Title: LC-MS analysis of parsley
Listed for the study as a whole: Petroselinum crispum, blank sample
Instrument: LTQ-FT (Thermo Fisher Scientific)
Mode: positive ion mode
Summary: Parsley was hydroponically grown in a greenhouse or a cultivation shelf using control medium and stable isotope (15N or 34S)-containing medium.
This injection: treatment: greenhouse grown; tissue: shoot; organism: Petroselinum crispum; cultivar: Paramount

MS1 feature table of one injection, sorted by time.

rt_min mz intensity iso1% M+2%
35.09 803.224 1.1e5 35 13
35.09 374.202 3.0e4 15 -
35.12 315.184 3.7e4 - -
35.12 415.160 3.4e4 26 -
35.15 436.181 5.1e4 19 -
35.15 550.294 4.3e4 23 -
35.15 522.218 3.6e4 26 -
35.15 364.160 2.9e4 19 -
35.18 533.280 1.0e5 23 -
35.18 578.338 4.0e4 24 -
35.21 512.270 5.2e4 24 -
35.21 581.561 3.1e4 - -
35.28 297.154 7.1e4 16 -
35.28 319.136 3.2e4 13 -
35.31 335.110 9.3e4 15 12
35.34 388.218 5.3e4 19 -
35.34 342.212 3.8e4 16 -
35.34 485.259 2.9e4 26 -
35.41 618.203 1.0e5 25 4
35.41 351.177 7.1e4 16 -
35.44 342.176 1.1e5 - -
35.44 489.254 3.0e4 27 -
35.47 527.210 7.7e4 22 -
35.47 482.260 3.0e4 17 -
35.47 325.149 3.0e4 - -
35.50 265.092 3.5e4 - -
35.53 581.575 3.1e4 - -
35.53 526.188 3.0e4 - -
35.53 649.994 2.8e4 - -
35.56 497.202 1.3e5 19 -
35.56 406.244 1.0e5 19 -
35.56 353.196 5.0e4 27 -
35.56 439.199 4.0e4 - -
35.60 520.278 1.3e5 13 5
35.60 265.092 6.3e4 - -
35.63 325.149 6.0e4 14 -
35.63 736.230 5.7e4 36 -
35.63 649.291 5.4e4 18 -
35.66 642.260 5.1e4 31 -
35.66 442.174 4.1e4 16 -
35.66 526.199 2.9e4 - -
35.70 624.344 3.8e4 25 -
35.70 581.585 2.9e4 - -
35.80 454.228 4.9e4 17 -
35.80 328.160 2.8e4 17 -
35.83 536.197 3.2e4 31 -
35.83 536.161 3.1e4 - -
35.87 854.256 4.9e4 33 -
35.87 265.092 4.2e4 - -
35.90 436.145 8.0e4 19 -
35.90 580.187 7.5e4 21 5
35.90 300.202 6.1e4 14 -
35.90 485.259 3.1e4 - -
35.97 558.239 3.6e4 32 -
36.01 444.207 9.0e4 19 -
36.01 467.155 6.0e4 21 -
36.10 440.148 7.1e4 22 -
36.10 524.234 4.0e4 - -
36.16 434.202 6.5e4 25 -
36.19 476.176 7.5e4 - -
36.19 399.165 7.5e4 21 -
36.19 439.217 3.7e4 20 -
36.19 581.581 3.4e4 - -
36.19 650.003 2.8e4 - -
36.26 297.191 1.2e5 15 -
36.26 344.227 7.2e4 - -
36.26 526.208 4.5e4 - -
36.26 401.238 4.4e4 - -
36.26 650.012 4.4e4 - -
36.26 480.452 3.3e4 - -
36.26 736.679 3.3e4 - -
36.29 504.302 5.7e4 23 -
36.29 485.259 3.8e4 - -
36.29 613.899 3.6e4 - -
36.29 690.631 2.8e4 - -
36.32 312.165 1.1e5 13 -
36.32 295.102 3.9e4 - -
36.32 439.194 3.8e4 25 -
36.34 692.334 9.9e4 29 -
36.34 481.226 7.0e4 22 -
36.34 581.572 3.9e4 - -
36.34 649.991 3.6e4 - -
36.34 497.189 3.0e4 24 -
36.37 619.344 6.3e4 28 -
36.37 577.307 6.0e4 28 -
36.37 541.276 5.5e4 32 -
36.40 496.239 5.4e4 24 -
36.40 526.192 3.9e4 - -
36.43 502.250 7.4e4 18 -
36.43 615.262 5.6e4 30 -
36.43 581.605 3.0e4 - -
36.43 487.302 2.9e4 34 -
36.49 526.222 3.0e4 - -
36.49 650.031 2.9e4 - -
36.54 724.302 6.2e4 37 -
36.54 372.259 3.8e4 21 -
36.54 480.445 3.2e4 - -
36.58 523.202 5.3e4 29 -
36.58 476.176 5.3e4 26 -
36.58 487.208 3.9e4 33 -
36.61 526.214 3.8e4 - -
36.61 471.244 3.0e4 29 -
36.64 327.107 3.9e4 - -
36.67 474.218 3.3e4 25 -
36.70 804.328 7.9e4 38 10
36.73 611.144 5.5e4 30 -
36.73 581.593 3.6e4 - -
36.77 526.250 5.1e4 32 -
36.77 581.614 4.5e4 - -
36.77 526.223 4.3e4 - -
36.77 650.038 4.0e4 - -
36.77 802.276 3.7e4 43 -
36.77 480.465 3.1e4 - -
36.77 736.701 2.9e4 - -
36.80 501.236 1.4e5 18 -
36.80 541.229 9.1e4 18 -
36.80 707.276 4.0e4 37 -
36.80 650.011 3.4e4 - -
36.80 344.128 3.2e4 - -
36.83 483.226 7.0e4 18 -
36.83 327.107 5.4e4 16 -
36.83 564.305 5.2e4 21 -
36.83 418.228 4.4e4 - -
36.83 432.244 3.4e4 - -
36.83 406.164 3.3e4 - -
36.83 521.260 2.9e4 31 -
36.86 979.308 1.2e5 52 19
36.86 489.160 6.7e4 27 84
36.86 571.237 4.5e4 32 -
36.89 386.145 9.6e4 19 -
36.89 365.063 6.5e4 20 -
36.89 788.298 5.2e4 44 -
36.89 828.350 4.0e4 - -
36.92 341.180 7.1e4 27 -
36.92 480.456 3.0e4 - -
36.92 462.197 2.8e4 - -
36.95 502.250 8.8e4 20 -
36.95 473.191 3.8e4 57 -
36.95 636.241 3.3e4 53 -
36.95 613.888 2.7e4 - -
36.98 486.201 5.9e4 26 -
37.03 649.998 3.5e4 - -
37.03 684.344 3.2e4 28 -
37.06 363.162 3.8e4 18 -
37.10 386.238 4.2e4 22 -
37.10 581.587 4.0e4 - -
37.10 650.010 3.7e4 - -
37.10 312.165 2.7e4 - -
37.13 504.219 1.2e5 23 -
37.13 1281.336 8.1e4 62 34
37.16 581.577 4.0e4 - -
37.16 526.191 3.7e4 - -
37.16 516.229 3.0e4 21 -
37.19 838.385 7.6e4 40 -
37.19 773.214 4.1e4 31 -
37.23 859.214 5.5e4 37 11
37.28 498.255 2.9e4 24 -
37.31 727.208 3.2e4 32 -
37.31 536.198 3.2e4 - -
37.31 581.604 3.1e4 - -
37.37 533.187 7.4e4 - -
37.37 787.179 2.8e4 43 -
37.40 621.333 4.8e4 27 -
37.40 452.213 4.3e4 25 -
37.40 406.164 3.3e4 24 -
37.40 480.443 3.3e4 - -
37.40 1381.370 3.2e4 62 37
37.40 613.896 3.0e4 - -
37.40 465.233 2.9e4 - -
37.44 659.289 8.1e4 34 -
37.44 1189.326 5.7e4 57 28
37.44 736.661 2.9e4 - -
37.47 550.213 8.8e4 - -
37.47 649.993 2.9e4 - -
37.50 355.102 4.4e4 18 -
37.53 433.171 1.0e5 22 -
37.56 757.198 4.3e4 51 -
37.56 483.220 3.9e4 16 -
37.56 445.264 3.6e4 30 -
37.59 526.208 3.6e4 - -
37.59 368.155 2.8e4 - -
37.62 697.162 9.1e4 31 -
37.62 444.187 4.1e4 23 -
37.62 526.217 3.4e4 - -
37.62 650.028 3.2e4 - -
37.62 912.408 2.8e4 48 -
37.65 341.217 9.6e4 17 -
37.65 370.207 6.5e4 - -
37.65 659.819 3.6e4 46 -
37.65 581.606 3.5e4 - -
37.65 445.207 3.0e4 - -
37.68 542.181 1.1e5 23 5
37.68 548.328 5.8e4 24 -
37.68 503.249 5.3e4 20 -
37.68 439.217 4.4e4 19 -
37.68 371.207 3.6e4 27 -
37.71 525.252 4.0e4 29 -
37.71 581.595 3.7e4 - -
37.71 942.456 3.1e4 59 -
37.71 283.154 2.8e4 - -
37.74 520.285 1.1e5 24 -
37.74 327.201 5.4e4 22 -
37.74 365.157 3.8e4 - -
37.74 650.015 3.5e4 - -
37.74 480.449 2.8e4 - -
37.77 343.175 4.9e4 - -
37.80 485.223 3.0e4 29 -
37.83 454.228 2.9e4 24 -
37.85 389.217 1.0e5 15 -
37.85 581.555 5.1e4 - -
37.85 526.168 4.9e4 - -
37.85 649.971 4.3e4 - -
37.85 480.415 3.7e4 - -
37.85 613.862 3.4e4 - -
37.85 736.628 3.1e4 - -
37.88 882.397 6.9e4 41 -
37.88 527.252 6.5e4 - -
37.88 545.263 5.1e4 17 -
37.88 526.178 3.5e4 - -
37.91 801.225 1.1e5 46 12
37.91 521.260 4.8e4 30 -
37.91 445.207 2.8e4 - -
37.94 940.440 1.0e5 43 -
37.94 822.307 6.1e4 41 -
37.94 393.210 4.0e4 - -
37.97 441.116 7.4e4 20 -
37.97 427.145 5.0e4 - -
37.97 416.286 3.9e4 31 -
37.97 843.269 3.5e4 44 -
37.97 776.298 2.8e4 33 -
38.00 535.202 1.4e5 22 -
38.00 265.092 1.3e5 12 -
38.00 667.245 9.8e4 28 -
38.00 295.102 7.0e4 16 -
38.00 552.229 6.9e4 22 -
38.00 462.197 6.8e4 23 -
38.00 673.271 6.6e4 34 -
38.00 581.575 5.9e4 - -
38.00 403.160 5.5e4 - -
38.00 805.314 5.4e4 35 -
38.00 649.993 4.9e4 - -
38.00 613.884 4.0e4 - -
38.00 799.288 3.7e4 36 -
38.00 954.382 2.8e4 41 -
38.03 480.433 4.3e4 - -
38.03 552.494 3.4e4 - -
38.03 690.617 3.4e4 - -
38.03 736.658 3.4e4 - -
38.03 1381.191 3.0e4 - -
38.06 581.590 5.7e4 - -
38.06 526.201 5.4e4 - -
38.06 650.004 4.9e4 - -
38.06 480.445 4.0e4 - -
38.06 613.893 3.9e4 - -
38.06 736.668 3.3e4 - -
38.06 690.628 3.3e4 - -
38.06 552.505 3.0e4 - -
38.09 483.280 7.8e4 29 -
38.12 716.259 7.5e4 36 -
38.12 581.579 5.1e4 - -
38.12 526.192 4.6e4 - -
38.12 876.369 4.3e4 38 -
38.12 480.437 3.6e4 - -
38.12 615.263 3.1e4 - -
38.12 492.247 2.8e4 - -
38.12 476.270 2.8e4 - -
38.12 333.191 2.8e4 - -
38.15 697.139 7.8e4 33 -
38.15 530.227 5.7e4 20 -
38.15 884.413 4.0e4 37 -
38.15 354.176 2.9e4 - -
38.15 625.177 2.9e4 27 -
38.18 820.342 1.2e5 39 -
38.18 314.106 6.8e4 - -
38.18 465.233 6.1e4 27 -
38.18 1052.272 4.9e4 59 -
38.18 434.202 3.2e4 28 -
38.18 270.191 2.7e4 - -
38.21 874.353 7.1e4 42 -
38.21 462.254 3.0e4 33 -
38.25 796.342 7.5e4 41 -
38.25 309.191 5.8e4 - -
38.25 333.191 4.3e4 18 -
38.25 682.217 4.3e4 31 -
38.28 447.223 8.4e4 20 -
38.28 526.184 4.2e4 - -
38.28 518.245 4.1e4 15 16
38.28 315.180 3.7e4 - -
38.28 613.877 3.4e4 - -
38.28 519.233 3.3e4 20 -
38.28 736.648 3.0e4 - -
38.31 309.191 1.3e5 14 -
38.31 425.093 3.2e4 - -
38.35 627.192 5.9e4 32 -
38.35 578.248 5.2e4 25 -
38.35 644.219 4.0e4 34 -
38.35 703.315 3.9e4 29 -
38.35 573.276 2.8e4 28 -
38.35 881.459 2.8e4 - -
38.38 528.192 4.5e4 25 -
38.41 478.192 1.0e5 23 -
38.41 454.228 4.6e4 - -
38.41 672.287 3.9e4 - -
38.43 371.206 9.5e4 18 -
38.43 406.244 5.2e4 - -
38.43 611.161 5.2e4 19 -
38.43 526.250 3.5e4 - -
38.43 339.092 2.7e4 - -
38.46 510.218 3.0e4 - -
38.49 456.208 4.3e4 22 -
38.49 649.986 4.1e4 - -
38.52 649.966 3.6e4 - -
38.52 561.218 3.4e4 32 -
38.52 427.124 3.1e4 - -
38.52 351.124 2.9e4 - -
38.55 295.157 1.3e5 13 -
38.55 358.226 4.6e4 - -
38.58 690.607 3.0e4 - -
38.61 581.551 3.7e4 - -
38.61 526.164 3.5e4 - -
38.61 407.189 3.4e4 - -
38.64 1453.339 7.7e4 65 24
38.64 430.265 4.8e4 - -
38.64 562.290 4.3e4 - -
38.64 417.175 3.0e4 - -
38.64 581.590 2.9e4 - -
38.64 650.012 2.8e4 - -
38.67 489.291 3.2e4 24 -
38.71 452.213 1.3e5 21 -
38.71 472.175 5.1e4 - -
38.71 348.202 4.9e4 - -
38.77 581.560 4.4e4 - -
38.77 741.203 3.5e4 36 -
38.79 484.276 9.1e4 25 -
38.79 309.191 7.7e4 14 -
38.79 209.154 4.1e4 - -
38.79 649.977 4.0e4 - -
38.82 571.279 4.4e4 23 -
38.82 589.289 3.2e4 - -
38.85 645.256 1.2e5 24 10
38.85 404.228 4.3e4 25 -
38.88 547.297 8.2e4 23 -
38.88 549.124 5.6e4 39 -
38.88 581.579 4.4e4 - -
38.88 649.997 4.4e4 - -
38.88 613.886 3.6e4 - -
38.88 757.219 3.6e4 40 -
38.88 404.155 3.2e4 - -
38.88 690.618 3.0e4 - -
38.88 552.499 2.9e4 - -
38.88 736.660 2.9e4 - -
38.88 480.437 2.8e4 - -
38.91 385.243 8.5e4 17 -
38.91 382.207 5.5e4 20 -
38.91 526.190 4.6e4 - -
38.91 592.354 3.9e4 35 -
38.94 354.101 7.4e4 - -
38.94 569.279 3.8e4 22 -
38.94 526.168 3.1e4 - -
38.97 595.166 8.2e4 25 -
38.97 667.151 3.0e4 - -
39.00 482.260 8.0e4 26 -
39.00 284.170 5.4e4 15 -
39.00 581.564 5.2e4 - -
39.00 526.180 4.9e4 - -
39.00 649.981 4.1e4 - -
39.00 372.223 3.8e4 - -
39.00 480.425 3.4e4 - -
39.00 613.872 3.3e4 - -
39.00 690.604 3.0e4 - -
39.00 552.487 2.7e4 - -
39.03 354.176 3.4e4 16 -
39.03 522.218 2.9e4 23 -
39.03 538.286 2.8e4 34 -
39.07 450.197 3.4e4 18 -
39.07 542.245 2.8e4 - -
39.09 501.160 2.8e4 - -
39.12 365.103 4.6e4 - -
39.12 309.136 3.8e4 - -
39.12 371.227 3.1e4 - -
39.15 462.143 1.2e5 23 -
39.15 389.217 5.3e4 19 -
39.15 521.259 5.1e4 23 -
39.18 561.218 3.9e4 29 -
39.18 574.253 3.1e4 - -
39.18 582.276 3.1e4 29 -
39.18 997.297 2.9e4 62 -
39.21 453.210 1.2e5 19 7
39.21 726.412 9.5e4 34 -
39.21 661.307 5.0e4 39 -
39.21 665.374 5.0e4 38 -
39.21 536.273 4.8e4 26 -
39.21 526.200 3.4e4 - -
39.24 483.280 6.4e4 22 -
39.24 480.431 2.8e4 - -
39.24 315.180 2.8e4 26 -
39.27 498.154 1.1e5 22 5
39.27 371.227 6.5e4 19 -
39.27 581.573 4.2e4 - -
39.27 526.188 3.9e4 - -
